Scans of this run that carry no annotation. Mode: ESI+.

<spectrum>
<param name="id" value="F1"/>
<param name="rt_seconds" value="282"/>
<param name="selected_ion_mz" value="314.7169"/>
<mz>114.0902 115.0935 142.0855 143.0888 150.1288 171.1492 185.1647 188.1756 196.1331 213.1596 214.1631 220.1676 227.1749 301.2595</mz>
<abundance>100 7 97 7 7 6 19 25 9 45 5 6 5 10</abundance>
</spectrum>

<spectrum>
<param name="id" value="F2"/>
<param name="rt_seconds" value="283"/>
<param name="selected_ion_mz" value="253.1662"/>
<mz>112.0860 115.0857 126.1018 130.0643 132.0799 146.0595 159.0915 170.0602 188.0706 188.1507 221.1597 237.8309 238.1648 239.1867</mz>
<abundance>34 28 42 85 20 33 67 35 100 40 32 72 30 15</abundance>
</spectrum>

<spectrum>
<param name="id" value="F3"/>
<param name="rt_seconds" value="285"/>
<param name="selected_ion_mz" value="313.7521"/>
<mz>114.0902 115.0937 142.0855 143.0889 150.1292 171.1489 185.1647 188.1758 196.1334 213.1596 214.1630 220.1677 301.2597 313.7520</mz>
<abundance>94 6 100 7 6 6 20 26 9 49 6 7 11 11</abundance>
</spectrum>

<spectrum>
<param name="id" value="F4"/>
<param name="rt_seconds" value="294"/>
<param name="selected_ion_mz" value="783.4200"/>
<mz>147.0757 183.1494 195.1135 200.1398 211.1438 228.1346 248.1243 308.1970 312.1921 409.2454 458.2604 555.3135 556.3154 557.3185</mz>
<abundance>4 4 5 9 4 6 8 12 4 6 7 100 30 6</abundance>
</spectrum>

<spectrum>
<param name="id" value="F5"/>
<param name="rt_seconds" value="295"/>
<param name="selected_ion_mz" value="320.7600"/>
<mz>103.1218 114.0902 115.0936 142.0855 143.0889 150.1289 185.1647 196.1334 202.1916 213.1597 214.1631 227.1755 315.2751 320.7598</mz>
<abundance>12 86 6 100 7 6 23 7 32 50 6 7 14 22</abundance>
</spectrum>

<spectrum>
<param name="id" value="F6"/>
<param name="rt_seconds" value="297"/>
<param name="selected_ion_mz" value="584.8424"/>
<mz>211.1437 227.1392 229.1543 263.1420 298.1760 326.1715 326.2070 473.2861 554.3353 554.8370 576.3303 576.8318 577.3334 584.8446</mz>
<abundance>8 13 9 11 6 10 8 7 12 6 100 56 19 13</abundance>
</spectrum>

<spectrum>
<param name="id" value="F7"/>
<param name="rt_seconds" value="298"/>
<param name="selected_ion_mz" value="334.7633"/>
<mz>100.0743 114.0903 115.0937 131.1281 142.0856 143.0891 185.1648 186.1679 213.1606 214.1641 230.1974 326.2450 327.2483 334.7628</mz>
<abundance>4 100 7 5 91 6 44 4 53 7 18 44 9 16</abundance>
</spectrum>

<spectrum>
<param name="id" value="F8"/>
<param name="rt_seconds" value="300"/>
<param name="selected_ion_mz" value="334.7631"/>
<mz>100.0746 114.0902 115.0936 131.1285 142.0857 143.0891 185.1647 186.1683 213.1605 214.1635 230.1976 326.2450 327.2486 334.7626</mz>
<abundance>4 100 7 5 96 7 44 5 56 7 19 50 9 21</abundance>
</spectrum>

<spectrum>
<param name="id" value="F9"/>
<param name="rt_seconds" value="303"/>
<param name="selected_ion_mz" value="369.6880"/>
<mz>116.0695 120.0798 133.0601 155.0812 183.1494 213.0867 217.1332 230.1136 231.1161 240.1703 252.1351 302.1503 337.2237 365.2180</mz>
<abundance>22 34 23 37 24 43 18 100 11 10 11 15 28 17</abundance>
</spectrum>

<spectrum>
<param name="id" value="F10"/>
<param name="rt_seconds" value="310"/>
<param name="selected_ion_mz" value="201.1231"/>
<mz>96.0792 98.0590 114.0360 115.0538 125.1138 128.0617 138.0897 142.0640 143.0689 153.0645 154.0724 154.1266 155.0594 197.1264</mz>
<abundance>23 100 27 50 19 22 23 23 19 30 38 19 32 39</abundance>
</spectrum>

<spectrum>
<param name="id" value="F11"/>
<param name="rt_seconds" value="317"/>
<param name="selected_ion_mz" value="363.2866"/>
<mz>114.0902 116.0696 120.0800 142.0857 143.0891 185.1647 188.1760 213.1596 214.1628 287.2448 316.1653 326.2434 327.2473 363.2869</mz>
<abundance>68 13 13 100 7 34 38 63 9 9 30 73 13 43</abundance>
</spectrum>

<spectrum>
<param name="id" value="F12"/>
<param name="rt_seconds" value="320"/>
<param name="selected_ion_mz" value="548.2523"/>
<mz>155.1174 200.1393 228.1349 229.1547 325.1869 326.2075</mz>
<abundance>3 17 5 50 3 100</abundance>
</spectrum>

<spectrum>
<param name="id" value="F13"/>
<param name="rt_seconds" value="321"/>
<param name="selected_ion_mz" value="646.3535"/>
<mz>116.0698 120.0798 164.0835 180.0765 183.1497 211.1444 229.1553 244.1288 277.1673 321.1552 326.2078 327.2098 341.1834 531.2941</mz>
<abundance>59 25 26 25 61 80 63 100 23 27 100 24 59 22</abundance>
</spectrum>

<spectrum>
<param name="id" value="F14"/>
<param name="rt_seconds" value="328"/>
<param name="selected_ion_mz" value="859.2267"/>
<mz>136.0611 137.0635 348.0704 349.0732 410.0262 540.0346 859.2284</mz>
<abundance>78 5 100 12 4 8 5</abundance>
</spectrum>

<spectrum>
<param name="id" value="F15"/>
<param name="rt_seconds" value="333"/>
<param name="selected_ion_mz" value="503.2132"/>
<mz>116.0695 120.0791 130.0642 155.0811 159.0914 183.0918 183.1488 184.0754 185.0794 188.0704 213.0868 229.0973 230.1125 503.2126</mz>
<abundance>9 5 9 7 7 12 6 44 6 6 5 100 33 5</abundance>
</spectrum>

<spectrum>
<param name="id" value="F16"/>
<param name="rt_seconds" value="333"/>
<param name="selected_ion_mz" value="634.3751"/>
<mz>147.0755 184.0757 229.1544 244.1291 245.1309 326.2074 337.2230 360.1915 361.1953 365.2175 609.3393 625.8645 626.3665 634.3777</mz>
<abundance>13 9 26 100 14 22 9 32 16 11 18 27 16 10</abundance>
</spectrum>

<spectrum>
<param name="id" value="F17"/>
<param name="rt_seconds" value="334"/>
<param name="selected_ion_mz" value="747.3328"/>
<mz>129.1015 147.1117 155.0811 217.1336 226.1552 229.1545 232.0640 244.1656 245.1276 245.1687 357.1116 360.1902 530.2971 747.3353</mz>
<abundance>8 17 11 8 11 37 8 100 8 9 32 7 8 67</abundance>
</spectrum>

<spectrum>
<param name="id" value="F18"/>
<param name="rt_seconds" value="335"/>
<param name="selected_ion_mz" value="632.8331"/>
<mz>147.0760 229.1552 244.1294 245.1322 263.1395 326.2074 337.2243 360.1919 361.1964 365.2182 530.2961 609.3420 610.3425 629.3621</mz>
<abundance>11 25 100 15 8 17 7 61 18 8 10 11 6 7</abundance>
</spectrum>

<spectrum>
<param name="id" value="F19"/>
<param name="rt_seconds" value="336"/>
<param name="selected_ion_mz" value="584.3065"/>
<mz>116.0695 147.0757 212.1032 217.1336 229.1542 230.1570 244.1296 245.1309 326.2076 331.1766 359.1711 360.1920 365.2197 512.2845</mz>
<abundance>10 15 16 9 74 6 100 13 6 16 8 21 6 6</abundance>
</spectrum>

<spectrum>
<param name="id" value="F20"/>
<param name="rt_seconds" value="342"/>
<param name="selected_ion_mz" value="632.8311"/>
<mz>147.0761 217.1338 229.1549 230.1141 244.1298 245.1304 326.2087 360.1917 361.1974 365.2198 375.2030 403.1982 427.2548 609.3408</mz>
<abundance>13 23 75 12 100 23 20 50 16 15 21 16 12 18</abundance>
</spectrum>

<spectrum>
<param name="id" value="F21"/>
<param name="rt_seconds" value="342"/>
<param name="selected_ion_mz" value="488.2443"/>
<mz>116.0697 117.0730 134.0705 148.0596 178.0974 206.0931 229.1552 233.1025 247.1546 275.1504 335.1346 485.2857</mz>
<abundance>100 7 30 4 3 6 6 4 18 9 3 4</abundance>
</spectrum>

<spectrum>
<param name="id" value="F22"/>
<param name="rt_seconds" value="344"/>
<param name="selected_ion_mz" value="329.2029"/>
<mz>120.0800 128.0698 166.0863 169.1336 170.0813 171.1494 184.1392 197.1285 199.1443 200.1473 263.1388 280.2024 296.1964 298.2127</mz>
<abundance>63 13 27 17 11 66 41 21 100 11 38 10 17 36</abundance>
</spectrum>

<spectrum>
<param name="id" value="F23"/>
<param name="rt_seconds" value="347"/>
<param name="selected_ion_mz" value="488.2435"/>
<mz>116.0700 201.1381 211.1458 213.1218 229.1532 257.1296 326.2065 327.2098 378.7314 379.2368 388.2230 485.2816 486.2813 488.2501</mz>
<abundance>100 17 15 27 26 18 23 15 17 23 12 21 15 13</abundance>
</spectrum>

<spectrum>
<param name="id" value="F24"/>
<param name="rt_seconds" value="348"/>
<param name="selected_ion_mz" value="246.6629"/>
<mz>105.0686 120.0798 122.0949 133.0633 149.0595 154.0748 154.1841 176.0716 190.0859 201.0657 204.0716 232.1341 234.0846 245.1296</mz>
<abundance>100 76 46 14 30 21 35 29 26 14 14 86 14 14</abundance>
</spectrum>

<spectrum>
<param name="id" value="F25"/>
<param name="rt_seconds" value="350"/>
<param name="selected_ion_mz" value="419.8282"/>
<mz>149.0593 159.0441 176.0559 176.0695 215.1066 232.1333 233.1172 250.1437 274.0719 326.2442 348.1449 390.1548 407.1813 408.1651</mz>
<abundance>5 6 5 5 21 50 13 100 6 9 4 12 36 16</abundance>
</spectrum>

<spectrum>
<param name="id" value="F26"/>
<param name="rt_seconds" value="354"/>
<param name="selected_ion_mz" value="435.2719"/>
<mz>116.0698 159.0923 188.0707 320.2374 320.7386 404.7621 413.2771 413.7779 414.2796 435.2704</mz>
<abundance>5 4 4 19 7 3 100 43 14 4</abundance>
</spectrum>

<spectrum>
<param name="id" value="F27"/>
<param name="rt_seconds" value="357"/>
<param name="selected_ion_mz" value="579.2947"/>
<mz>116.0698 170.0807 229.1552 244.1290 254.1503 301.1503 302.1497 303.1504 326.2073 327.2106 407.1810 439.2404 576.2660 577.2661</mz>
<abundance>27 8 40 11 9 15 100 25 77 17 29 9 41 11</abundance>
</spectrum>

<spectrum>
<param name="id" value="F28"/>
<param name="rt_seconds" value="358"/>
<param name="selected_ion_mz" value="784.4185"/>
<mz>116.0697 120.0795 197.1287 211.1436 227.1030 229.1546 230.1153 244.1287 263.1382 326.2086 344.1807 360.1910 361.1960 461.2403</mz>
<abundance>18 10 10 14 11 19 9 10 24 13 12 100 18 14</abundance>
</spectrum>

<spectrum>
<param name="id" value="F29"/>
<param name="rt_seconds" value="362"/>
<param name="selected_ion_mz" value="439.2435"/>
<mz>116.0694 171.1139 197.1287 199.1078 213.1596 229.1553 263.1390 326.2441 360.1923 382.1729 388.7185 389.2226 418.2213 439.2443</mz>
<abundance>54 25 16 17 16 29 25 47 31 27 84 53 32 100</abundance>
</spectrum>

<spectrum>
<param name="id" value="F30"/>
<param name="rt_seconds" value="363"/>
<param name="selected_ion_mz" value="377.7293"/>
<mz>116.0696 120.0794 169.1333 176.1288 183.1488 190.1261 197.1284 225.1704 229.1550 263.1391 282.1928 296.1971 297.1996 360.1911</mz>
<abundance>17 13 30 15 17 12 64 17 100 42 35 49 13 12</abundance>
</spectrum>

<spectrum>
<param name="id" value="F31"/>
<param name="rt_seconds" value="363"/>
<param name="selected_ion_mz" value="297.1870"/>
<mz>105.0332 105.0688 109.0642 120.0799 121.0652 122.0949 130.0645 150.0910 151.0759 151.0947 157.0643 253.1579 273.1149 281.1531</mz>
<abundance>6 10 10 58 9 6 7 100 14 15 22 10 7 11</abundance>
</spectrum>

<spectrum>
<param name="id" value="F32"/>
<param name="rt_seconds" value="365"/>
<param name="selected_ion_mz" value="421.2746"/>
<mz>102.0902 149.0226 159.0917 188.0711 205.0977 238.1537 250.1437 253.1662 255.1816 272.1941 328.2345 328.7359 329.2378 421.2742</mz>
<abundance>1 3 3 3 2 2 3 1 2 1 18 6 2 100</abundance>
</spectrum>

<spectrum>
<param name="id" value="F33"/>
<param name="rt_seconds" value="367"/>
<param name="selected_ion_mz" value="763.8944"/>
<mz>116.0699 147.0769 204.0863 217.1329 229.1547 244.1297 245.1304 263.1390 274.0924 326.2082 360.1912 361.1959 656.3245 761.3514</mz>
<abundance>4 6 5 3 6 100 16 6 7 7 25 5 6 4</abundance>
</spectrum>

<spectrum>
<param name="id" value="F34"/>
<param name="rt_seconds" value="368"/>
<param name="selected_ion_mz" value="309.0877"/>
<mz>118.0648 129.0692 130.0647 132.0449 144.0806 146.0588 156.0803 157.0826 168.0812 180.0814 188.0704 194.0958 295.1079 296.1110</mz>
<abundance>9 18 11 9 11 19 90 10 19 15 21 28 100 17</abundance>
</spectrum>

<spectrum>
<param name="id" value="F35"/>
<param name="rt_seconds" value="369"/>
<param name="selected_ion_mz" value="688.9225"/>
<mz>110.0706 116.0694 120.0799 147.1108 183.1505 211.1452 227.1045 229.1554 230.1561 244.1292 263.1389 312.1920 326.2079 360.1919</mz>
<abundance>12 53 19 12 15 20 13 100 12 32 25 15 39 36</abundance>
</spectrum>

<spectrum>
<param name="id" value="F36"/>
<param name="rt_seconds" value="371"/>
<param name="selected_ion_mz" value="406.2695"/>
<mz>116.0688 138.1270 159.0914 188.0713 189.0746 257.1883 283.7078 304.7165 313.2294 313.7309 314.2327 376.7461 397.7543 406.2692</mz>
<abundance>4 2 4 5 2 3 3 2 25 10 3 3 4 100</abundance>
</spectrum>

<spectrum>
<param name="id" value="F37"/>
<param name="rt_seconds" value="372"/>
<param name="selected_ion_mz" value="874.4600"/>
<mz>116.0689 134.0705 211.1440 229.1536 275.1512 326.2078 402.2131 408.1871 521.2740 549.2653 550.2708 600.3528 759.4008 874.4582</mz>
<abundance>38 53 62 67 44 59 33 84 51 99 46 34 32 100</abundance>
</spectrum>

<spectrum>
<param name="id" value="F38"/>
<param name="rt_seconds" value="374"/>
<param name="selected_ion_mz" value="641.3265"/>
<mz>116.0693 120.0793 136.0749 183.1492 211.1432 217.1326 229.1542 234.1318 235.1189 261.1244 262.1282 326.2076 327.2085 360.1912</mz>
<abundance>19 17 29 18 16 11 100 11 17 15 11 69 15 11</abundance>
</spectrum>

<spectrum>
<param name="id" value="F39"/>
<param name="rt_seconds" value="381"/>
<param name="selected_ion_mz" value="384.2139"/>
<mz>116.0687 118.0639 130.0646 144.0433 146.0606 156.0799 159.0920 183.0912 184.0759 185.0782 188.0719 215.1391 229.0965 231.1123</mz>
<abundance>5 5 31 7 6 12 6 27 100 6 8 6 55 5</abundance>
</spectrum>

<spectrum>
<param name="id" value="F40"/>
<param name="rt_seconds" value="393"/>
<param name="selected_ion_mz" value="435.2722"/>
<mz>188.0703 320.2373 320.7389 383.7535 404.7630 413.2771 413.7788 414.2800 435.2711</mz>
<abundance>4 15 6 3 3 100 44 12 4</abundance>
</spectrum>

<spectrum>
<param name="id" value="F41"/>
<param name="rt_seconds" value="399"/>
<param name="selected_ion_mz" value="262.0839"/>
<mz>105.0674 109.0778 128.0608 132.0676 156.0802 159.0553 160.0631 175.0333 183.0924 187.1233 191.0842 192.0923 207.0849 215.1176</mz>
<abundance>33 28 38 27 61 85 100 27 80 60 44 25 26 48</abundance>
</spectrum>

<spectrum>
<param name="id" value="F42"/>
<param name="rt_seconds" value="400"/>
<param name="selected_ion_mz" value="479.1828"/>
<mz>98.0577 116.0698 120.0800 128.0695 130.0485 146.0607 147.0752 147.1157 177.0860 188.0731 197.1271 229.1572 310.0849 457.1660</mz>
<abundance>38 82 36 51 43 44 42 42 42 32 54 100 35 35</abundance>
</spectrum>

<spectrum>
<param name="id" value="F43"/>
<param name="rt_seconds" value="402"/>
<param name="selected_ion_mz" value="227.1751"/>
<mz>99.0827 106.0232 115.0519 117.9344 118.9405 120.0430 125.0687 127.0846 140.0491 165.1320 181.0977 188.0297 191.0848 202.0761</mz>
<abundance>27 21 31 21 21 25 44 22 21 25 27 23 22 100</abundance>
</spectrum>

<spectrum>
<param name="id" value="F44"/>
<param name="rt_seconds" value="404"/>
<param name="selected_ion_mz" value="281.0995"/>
<mz>115.0537 155.0586 190.0779 191.0855 192.0932 193.0967 202.0776 203.0853 204.0916 205.1005 219.0817 220.0884 221.0917 235.1124</mz>
<abundance>4 6 7 57 91 14 18 33 15 20 11 100 24 7</abundance>
</spectrum>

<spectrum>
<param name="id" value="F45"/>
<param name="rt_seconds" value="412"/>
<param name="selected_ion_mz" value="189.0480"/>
<mz>97.9675 100.9311 105.0683 107.0477 109.9901 116.0485 128.9362 129.0561 144.0466 148.0221 156.0675 167.0820 178.0787 186.1302</mz>
<abundance>62 30 42 56 33 34 27 30 38 40 100 28 29 52</abundance>
</spectrum>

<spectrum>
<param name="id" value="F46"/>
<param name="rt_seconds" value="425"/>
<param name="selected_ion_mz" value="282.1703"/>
<mz>115.0546 149.1320 190.0786 191.0857 192.0935 193.0975 202.0783 203.0848 204.0917 205.1011 219.0813 220.0887 221.0915 235.1133</mz>
<abundance>8 11 8 61 100 14 16 33 11 16 9 98 17 7</abundance>
</spectrum>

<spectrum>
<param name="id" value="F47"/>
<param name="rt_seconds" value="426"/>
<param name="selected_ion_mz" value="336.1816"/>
<mz>109.9912 114.0912 116.0696 127.0174 133.0597 155.0421 169.0281 171.0067 187.0391 214.0599 225.1459 293.1548 322.1636 327.1458</mz>
<abundance>9 8 9 7 6 100 22 9 11 6 10 10 35 7</abundance>
</spectrum>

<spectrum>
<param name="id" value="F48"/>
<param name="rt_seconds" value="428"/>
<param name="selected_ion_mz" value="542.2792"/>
<mz>116.0693 117.0723 136.0750 155.0805 183.1491 213.0868 229.1534 284.1602 365.2188 437.2117 437.7143 485.7385 486.2366 528.2831</mz>
<abundance>100 12 46 13 30 15 23 22 14 16 13 15 13 20</abundance>
</spectrum>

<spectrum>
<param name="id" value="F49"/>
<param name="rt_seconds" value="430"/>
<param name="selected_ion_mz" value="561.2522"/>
<mz>120.0810 229.0959 229.1570 328.1472 360.1873 394.1919 430.6819 441.7172 498.7273 499.2272 525.2610 525.7808 547.2549 561.2529</mz>
<abundance>9 9 15 8 8 12 11 15 15 12 16 11 9 100</abundance>
</spectrum>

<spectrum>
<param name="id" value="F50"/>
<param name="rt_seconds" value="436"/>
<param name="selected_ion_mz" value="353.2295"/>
<mz>96.0794 110.0588 111.0656 116.0700 120.0799 126.1281 141.0377 156.0745 175.0488 181.0786 191.0256 223.1184 350.2056 353.2286</mz>
<abundance>12 12 14 15 19 14 10 14 10 10 11 11 14 100</abundance>
</spectrum>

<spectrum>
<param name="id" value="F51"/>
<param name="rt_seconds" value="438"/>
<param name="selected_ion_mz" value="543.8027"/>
<mz>116.0695 117.0732 136.0739 138.1272 155.0802 183.1495 229.1542 233.1394 255.1130 261.1339 262.1249 263.1330 285.1949 541.3372</mz>
<abundance>100 6 7 15 8 9 33 19 7 10 7 6 11 12</abundance>
</spectrum>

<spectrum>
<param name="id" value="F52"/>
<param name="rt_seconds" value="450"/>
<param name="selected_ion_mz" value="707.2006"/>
<mz>177.0332 211.1445 220.0947 229.1541 233.1064 306.1505 308.0930 324.1592 325.1630 326.2072 340.0637 356.1314 357.1363 439.2906</mz>
<abundance>5 5 6 6 9 4 4 100 19 6 6 24 6 8</abundance>
</spectrum>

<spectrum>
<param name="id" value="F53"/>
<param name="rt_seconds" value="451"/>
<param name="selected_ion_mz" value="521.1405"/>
<mz>220.0969 233.1050 239.1071 267.1016 268.0981 283.1202 284.1266 306.1483 322.1445 324.1597 325.1630 354.1162 356.1306 400.1217</mz>
<abundance>11 8 6 7 7 37 7 7 6 100 18 7 16 11</abundance>
</spectrum>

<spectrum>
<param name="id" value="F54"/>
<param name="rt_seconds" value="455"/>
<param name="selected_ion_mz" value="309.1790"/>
<mz>97.9897 105.0448 122.0938 155.0428 156.0446 171.0238 197.0594 220.1021 221.0667 250.0682 264.1707 293.1248 296.1272 309.1786</mz>
<abundance>13 13 12 100 15 14 12 12 17 13 14 25 13 47</abundance>
</spectrum>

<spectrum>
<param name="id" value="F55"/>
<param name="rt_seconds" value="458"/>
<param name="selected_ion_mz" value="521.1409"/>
<mz>134.0266 219.0900 220.0963 267.1009 268.0965 283.1204 284.1251 296.1279 309.1353 310.1437 311.1512 342.1157 370.1123 388.1209</mz>
<abundance>85 9 56 12 27 100 30 28 15 53 45 45 10 45</abundance>
</spectrum>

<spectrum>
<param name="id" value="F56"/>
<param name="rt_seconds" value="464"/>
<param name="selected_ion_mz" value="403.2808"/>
<mz>95.0847 104.0334 113.0950 133.1008 266.2485 278.2489 279.2510 280.2632 296.2588 297.2614 314.2697 324.2526 342.2633 343.2664</mz>
<abundance>13 65 20 22 24 65 16 21 100 19 8 11 53 13</abundance>
</spectrum>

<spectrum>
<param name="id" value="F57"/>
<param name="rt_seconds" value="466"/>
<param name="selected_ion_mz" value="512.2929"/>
<mz>188.0716 205.1140 303.0992 348.7140 349.2163 349.7141 353.7061 362.7106 409.2301 419.2537 419.7546 420.2481 503.7832 512.2935</mz>
<abundance>4 2 3 10 5 2 3 3 2 11 5 3 2 100</abundance>
</spectrum>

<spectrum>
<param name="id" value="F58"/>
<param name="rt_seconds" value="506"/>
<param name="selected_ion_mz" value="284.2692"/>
<mz>115.0533 128.0617 191.0860 192.0935 193.0957 202.0782 203.0847 204.0927 205.1013 214.2173 219.0803 220.0881 221.0920 270.0517</mz>
<abundance>12 9 75 88 19 19 41 22 20 14 11 100 20 11</abundance>
</spectrum>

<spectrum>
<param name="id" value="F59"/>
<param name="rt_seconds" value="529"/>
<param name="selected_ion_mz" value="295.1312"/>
<mz>120.0802 121.0826 166.0866 190.0871 191.0890 205.1091 206.1135 236.0835 237.0909 238.0857 266.1175 280.1324 281.1409 282.1463</mz>
<abundance>100 17 13 82 17 31 10 31 22 8 22 23 30 12</abundance>
</spectrum>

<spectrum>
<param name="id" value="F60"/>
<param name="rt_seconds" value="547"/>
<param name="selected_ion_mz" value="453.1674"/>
<mz>131.0011 139.0321 249.0893 250.0907 252.0748 252.9282 264.1076 321.1372 332.1180 343.1693 349.1410 426.2482 445.1427 453.1691</mz>
<abundance>17 21 43 16 16 17 20 16 20 16 21 16 17 100</abundance>
</spectrum>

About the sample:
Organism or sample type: Photorhabdus or Xenorhabdus
Mass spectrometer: impact
Preparation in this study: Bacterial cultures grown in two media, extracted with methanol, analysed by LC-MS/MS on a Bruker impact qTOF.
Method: Bruker impact qTOF LC-MS/MS
Material: bacterial culture extract
Extract: methanol
Data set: PhotoXeno Thai screen
MassIVE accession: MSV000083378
